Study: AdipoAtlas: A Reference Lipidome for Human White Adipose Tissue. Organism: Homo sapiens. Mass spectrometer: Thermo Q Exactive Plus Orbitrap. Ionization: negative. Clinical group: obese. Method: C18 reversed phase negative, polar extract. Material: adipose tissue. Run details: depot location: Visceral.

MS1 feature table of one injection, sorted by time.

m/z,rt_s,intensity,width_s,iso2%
735.557,927,1.2e5,16,-
733.550,930,1.1e6,15,-
801.536,930,1.0e5,13,-
769.502,930,4.1e4,10,-
850.560,931,4.0e5,22,14
869.523,931,9.0e4,15,16
918.547,931,6.3e4,17,-
802.540,932,7.2e4,14,-
937.511,932,5.1e4,10,-
797.534,932,4.3e4,13,-
1173.760,936,8.0e4,9,-
892.532,937,1.5e5,14,-
480.348,937,7.8e4,11,-
960.519,937,7.0e4,15,-
736.513,937,4.6e4,13,-
824.545,937,9.0e5,13,-
538.484,937,9.9e4,11,-
762.508,937,4.7e4,20,-
1028.507,937,4.5e4,12,-
134.865,939,9.6e5,8,-
961.523,940,4.1e4,12,-
745.502,942,5.4e4,12,-
893.535,943,7.5e4,15,-
780.518,943,5.3e4,12,-
827.564,944,2.1e5,21,-
771.518,944,4.1e4,10,-
759.566,944,3.7e4,18,-
826.561,946,3.9e5,21,-
1175.776,946,2.0e5,9,34
762.529,946,1.0e5,17,11
763.560,946,7.5e4,12,-
828.566,946,7.1e4,24,-
962.535,946,3.8e4,18,-
206.973,947,4.7e5,71,-
256.955,947,1.0e5,50,-
178.978,948,4.0e5,66,-
333.898,948,8.0e4,24,-
401.885,948,4.0e4,13,-
894.548,949,8.6e4,21,-
558.362,949,5.8e4,11,-
736.492,949,5.1e4,12,-
813.548,949,4.2e4,14,-
764.564,949,3.7e4,17,-
792.518,950,5.8e4,12,-
133.012,950,5.5e4,13,-
294.953,951,3.4e5,226,-
591.348,951,7.1e4,9,-
518.390,952,1.2e5,9,-
105.017,952,1.1e5,15,-
104.021,952,6.0e4,13,-
100.904,952,1.6e5,66,-
205.014,952,1.4e5,10,-
293.176,952,9.6e4,44,-
812.545,952,7.9e4,13,-
115.021,952,6.6e4,18,-
790.515,952,4.6e4,9,-
895.552,952,3.7e4,20,-
158.978,953,9.5e5,106,-
100.933,953,4.9e5,24,-
519.386,953,4.8e5,9,-
136.862,953,2.5e5,569,-
204.017,953,1.2e5,11,-
160.935,953,1.0e5,13,-
802.552,953,9.1e4,13,-
221.025,953,8.5e4,54,-
869.536,953,7.1e4,13,34
625.448,953,5.6e4,9,-
620.301,953,4.0e4,12,-
100.905,954,2.2e5,81,-
136.863,955,8.3e5,569,-
800.545,955,7.5e5,16,-
926.566,955,1.9e5,9,-
586.505,955,1.8e5,8,11
138.860,955,1.6e5,354,-
868.532,955,1.6e5,16,-
159.975,955,1.1e5,31,-
952.582,955,1.1e5,7,19
1068.668,955,7.3e4,8,23
936.519,955,6.2e4,18,-
557.305,955,4.1e4,9,-
158.975,955,9.7e5,13,-
576.476,955,4.9e4,7,-
662.477,955,4.1e4,24,-
879.571,955,3.9e4,8,-
116.921,957,8.9e4,32,-
1012.496,958,4.7e4,10,-
808.534,960,4.0e5,13,-
876.521,960,1.8e5,10,-
944.509,960,1.1e5,10,-
210.884,960,3.7e4,15,-
622.466,961,7.6e4,10,-
856.532,961,4.4e4,9,-
798.505,961,3.9e4,10,-
668.456,962,4.6e4,8,-
165.979,962,1.4e5,24,-
572.473,963,1.4e5,8,-
137.024,963,7.0e4,33,-
180.862,963,3.9e4,18,-
544.450,963,9.8e5,11,30
809.537,963,1.9e5,12,-
136.872,963,9.6e4,7,-
402.885,963,6.3e4,68,-
101.934,963,6.2e4,31,-
591.329,963,3.8e4,4,-
138.869,963,3.8e4,6,-
178.865,963,3.7e4,6,-
144.904,964,7.0e4,7,-
146.901,964,6.1e4,7,-
156.981,964,5.8e4,24,-
296.951,964,5.2e4,9,-
188.894,964,4.5e4,7,-
190.891,964,4.4e4,5,-
108.935,964,2.4e5,546,-
157.012,964,1.6e5,36,-
227.967,964,1.2e5,7,-
130.983,964,1.0e5,13,15
190.928,964,7.3e4,12,-
226.966,965,1.0e6,6,15
571.469,965,5.1e5,9,-
742.553,965,4.2e5,14,-
788.545,965,2.5e5,9,10
159.979,965,2.2e5,8,-
547.322,965,1.6e5,13,-
514.275,965,1.0e5,15,-
528.463,965,8.4e4,4,-
508.472,965,5.3e4,7,-
545.346,965,4.8e4,14,-
712.492,965,4.0e4,7,-
139.007,966,3.5e5,7,-
198.922,966,6.9e4,9,-
810.528,966,1.7e5,7,-
836.544,966,1.5e5,7,-
249.978,966,1.3e5,22,-
876.576,966,9.9e4,15,-
265.148,966,8.0e4,8,-
814.539,966,7.2e4,11,-
756.518,966,6.5e4,9,-
575.356,966,6.4e4,3,-
853.580,966,4.1e4,6,-
1019.514,966,4.1e4,4,-
966.597,966,4.1e4,9,-
784.550,966,4.0e4,4,-
200.919,966,4.0e4,10,-
570.466,967,9.2e5,9,-
747.520,967,7.4e5,7,10
721.502,967,5.1e5,9,8
737.537,967,4.2e5,13,68
597.485,967,3.6e5,9,9
531.349,967,3.4e5,10,11
572.463,967,2.6e5,9,-
788.523,967,2.3e5,6,-
902.566,967,2.3e5,6,15
776.523,967,1.9e5,16,-
761.561,967,1.4e5,12,-
841.520,967,1.1e5,9,-
802.537,967,1.1e5,9,-
940.582,967,9.9e4,6,22
530.353,967,9.8e4,8,-
154.933,967,9.5e4,10,-
152.925,967,8.5e4,15,-
928.582,967,8.3e4,6,-
1181.785,967,6.7e4,9,-
1000.602,967,6.6e4,7,-
918.548,967,6.5e4,16,-
606.491,967,6.4e4,9,-
974.603,967,6.0e4,9,-
597.304,967,5.7e4,8,-
707.486,967,5.4e4,11,-
845.545,967,5.0e4,8,-
746.542,967,4.6e4,12,-
840.531,967,4.6e4,6,-
309.174,967,4.5e4,8,-
814.560,967,4.5e4,9,-
738.508,967,4.3e4,6,-
112.987,967,4.1e4,8,-
196.023,967,4.1e4,8,-
1013.498,967,3.9e4,7,-
124.991,967,3.9e4,10,-
889.497,967,3.8e4,5,-
128.035,967,8.6e4,19,-
156.929,967,4.7e4,9,-
154.923,967,3.8e4,17,-
117.000,968,1.6e5,9,-
110.943,968,6.2e4,11,-
110.934,968,1.3e5,48,-
112.940,968,4.6e4,9,-
747.600,968,4.0e4,3,-
108.935,969,2.5e5,4,-
209.095,969,4.1e4,15,-
139.007,969,3.6e5,2,-
906.616,969,3.5e5,10,16
760.558,969,3.0e5,12,-
648.482,969,1.1e5,12,-
887.671,969,4.2e4,7,-
851.563,970,4.0e5,14,-
451.291,970,1.1e5,18,-
583.504,970,9.2e4,10,-
146.938,970,6.7e4,15,-
139.007,971,2.8e5,4,-
147.066,971,3.8e4,19,-
